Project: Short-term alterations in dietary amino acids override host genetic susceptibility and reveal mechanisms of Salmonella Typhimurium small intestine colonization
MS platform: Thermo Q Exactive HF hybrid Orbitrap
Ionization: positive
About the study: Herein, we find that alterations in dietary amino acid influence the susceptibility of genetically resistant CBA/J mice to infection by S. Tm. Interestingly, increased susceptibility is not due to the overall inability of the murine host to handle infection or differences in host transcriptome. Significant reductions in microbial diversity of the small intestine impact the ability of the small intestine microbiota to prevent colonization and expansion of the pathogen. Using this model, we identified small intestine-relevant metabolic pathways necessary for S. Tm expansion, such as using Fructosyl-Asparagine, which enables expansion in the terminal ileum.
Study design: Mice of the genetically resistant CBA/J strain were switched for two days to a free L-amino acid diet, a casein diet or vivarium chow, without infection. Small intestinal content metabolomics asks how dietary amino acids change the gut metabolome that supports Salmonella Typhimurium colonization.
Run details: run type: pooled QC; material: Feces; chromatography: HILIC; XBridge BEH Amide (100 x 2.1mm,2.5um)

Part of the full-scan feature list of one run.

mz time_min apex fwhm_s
74.0964 6.10 3.0e6 10
350.1207 6.10 2.7e6 2
389.1316 6.10 1.3e6 2
722.3150 6.10 5.4e5 6
495.2963 6.10 4.4e5 5
211.1052 6.10 4.2e5 1
311.1211 6.10 2.4e6 2
347.0946 6.10 1.2e6 2
70.0651 6.10 8.6e5 2
244.0791 6.10 7.2e5 2
193.1509 6.10 6.9e5 1
226.0450 6.10 6.5e5 2
245.1495 6.10 4.8e5 7
162.0501 6.12 1.6e6 4
196.1808 6.12 5.0e5 4
72.0808 6.12 2.8e6 1
298.0248 6.12 4.2e5 6
70.0651 6.13 1.9e6 2
241.1545 6.13 1.7e6 2
170.1627 6.13 7.9e5 6
165.1315 6.13 1.4e6 2
158.9640 6.13 1.1e6 1
116.0680 6.14 5.1e5 2
165.1313 6.14 1.5e6 6
163.1158 6.14 6.5e5 6
351.2639 6.16 5.6e5 9
201.0522 6.16 5.3e5 6
297.0795 6.16 4.2e5 4
365.0668 6.16 4.2e5 4
172.1726 6.17 3.2e6 1
193.1509 6.17 2.5e6 5
126.0218 6.17 5.6e5 1
169.9857 6.18 1.0e6 1
223.0341 6.18 4.2e5 5
241.1546 6.18 2.9e6 18
70.0651 6.18 2.6e6 6
703.9332 6.18 4.6e5 5
228.0217 6.19 1.9e6 5
635.9458 6.19 5.4e5 6
363.9963 6.19 1.2e6 5
431.9838 6.19 1.2e6 5
499.9712 6.19 9.9e5 5
567.9586 6.20 6.6e5 6
702.8627 6.20 2.3e6 5
126.0219 6.20 3.6e6 2
906.8247 6.21 8.3e5 6
634.8755 6.21 2.6e6 5
770.8501 6.21 1.8e6 5
838.8374 6.21 1.3e6 6
974.8122 6.21 6.0e5 6
499.9042 6.21 4.8e5 5
804.8436 6.21 4.3e5 6
736.8563 6.21 4.2e5 6
117.0738 6.22 2.6e6 3
148.0038 6.22 2.2e6 1
372.1027 6.22 7.4e5 9
441.9352 6.23 1.1e6 5
577.9101 6.23 5.6e5 6
373.9478 6.24 1.3e6 5
237.9731 6.24 1.6e6 5
509.9228 6.24 8.2e5 5
645.8974 6.24 4.3e5 6
305.9604 6.25 2.6e6 5
148.0039 6.26 2.3e6 3
225.1458 6.27 6.2e5 6
270.1559 6.27 9.2e5 5
154.0951 6.27 5.1e5 5
74.0964 6.27 2.9e6 7
617.2922 6.27 1.1e6 5
189.1234 6.27 4.6e5 9
184.0945 6.29 5.2e5 6
74.0964 6.30 3.0e6 3
857.4471 6.31 9.9e5 5
868.4380 6.31 6.4e5 4
160.0969 6.33 4.2e5 5
205.0684 6.34 8.5e5 1
116.0705 6.35 3.4e6 5
695.3781 6.36 8.5e5 5
187.1078 6.38 1.4e6 3
141.0659 6.40 5.0e5 13
74.0964 6.40 3.1e6 3
497.1334 6.40 4.9e5 8
389.1316 6.41 1.4e6 9
280.1291 6.41 1.1e6 7
162.1125 6.41 2.2e6 11
118.0861 6.41 1.4e6 10
401.2869 6.41 7.4e5 5
302.1110 6.42 1.5e6 4
153.1584 6.42 1.2e6 2
282.1423 6.43 1.8e6 5
367.1435 6.43 7.5e5 4
277.0893 6.43 6.2e5 6
294.1421 6.43 5.3e5 6
555.2536 6.43 4.7e5 5
187.1077 6.43 3.5e6 5
259.0924 6.43 2.1e6 5
312.1527 6.43 1.8e6 5
417.2453 6.43 1.4e6 5
260.1604 6.43 1.2e6 6
116.0705 6.44 2.6e6 4
